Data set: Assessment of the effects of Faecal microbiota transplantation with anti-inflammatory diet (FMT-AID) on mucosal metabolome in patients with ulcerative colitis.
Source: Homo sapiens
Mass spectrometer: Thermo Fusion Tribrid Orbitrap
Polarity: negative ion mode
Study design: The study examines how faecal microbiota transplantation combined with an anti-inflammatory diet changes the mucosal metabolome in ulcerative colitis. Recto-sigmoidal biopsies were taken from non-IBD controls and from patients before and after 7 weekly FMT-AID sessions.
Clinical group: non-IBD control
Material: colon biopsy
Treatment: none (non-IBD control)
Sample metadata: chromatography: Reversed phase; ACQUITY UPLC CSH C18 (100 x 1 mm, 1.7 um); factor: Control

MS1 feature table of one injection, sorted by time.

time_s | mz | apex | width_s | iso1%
649 | 403.307 | 3.0e4 | 7 | -
649 | 522.357 | 2.7e4 | 16 | -
649 | 593.407 | 2.7e4 | 19 | -
649 | 560.373 | 2.7e4 | 7 | -
651 | 519.253 | 1.9e5 | 7 | 30
651 | 632.319 | 1.5e5 | 7 | 29
651 | 347.260 | 1.4e5 | 9 | 23
651 | 333.221 | 1.4e5 | 10 | 19
651 | 709.409 | 1.3e5 | 7 | 42
651 | 554.303 | 1.2e5 | 9 | -
651 | 650.278 | 4.7e4 | 5 | -
653 | 544.267 | 2.8e5 | 16 | 23
653 | 552.274 | 9.3e4 | 7 | -
653 | 767.548 | 3.4e4 | 9 | -
653 | 612.253 | 3.2e4 | 12 | -
653 | 284.224 | 2.6e4 | 12 | -
653 | 382.183 | 2.1e4 | 12 | -
654 | 594.282 | 2.2e5 | 10 | 28
654 | 650.460 | 6.6e4 | 10 | 50
654 | 626.220 | 5.8e4 | 7 | -
654 | 566.256 | 3.9e4 | 9 | -
654 | 200.859 | 2.0e4 | 53 | -
654 | 534.238 | 2.0e4 | 12 | -
654 | 727.420 | 1.6e4 | 10 | -
654 | 398.214 | 1.5e4 | 10 | -
654 | 467.248 | 1.4e4 | 30 | -
656 | 295.228 | 2.6e5 | 7 | -
656 | 590.347 | 2.5e5 | 7 | 26
656 | 552.332 | 1.7e5 | 9 | -
656 | 329.270 | 1.2e5 | 12 | 23
656 | 402.164 | 1.2e5 | 10 | -
656 | 534.319 | 1.1e5 | 12 | 22
656 | 381.196 | 6.9e4 | 10 | -
656 | 518.251 | 6.1e4 | 7 | -
656 | 470.199 | 4.6e4 | 14 | -
656 | 666.454 | 3.5e4 | 9 | 44
656 | 567.537 | 3.0e4 | 10 | -
656 | 602.307 | 1.8e4 | 7 | -
656 | 456.219 | 1.6e4 | 10 | -
658 | 570.282 | 1.8e5 | 5 | 29
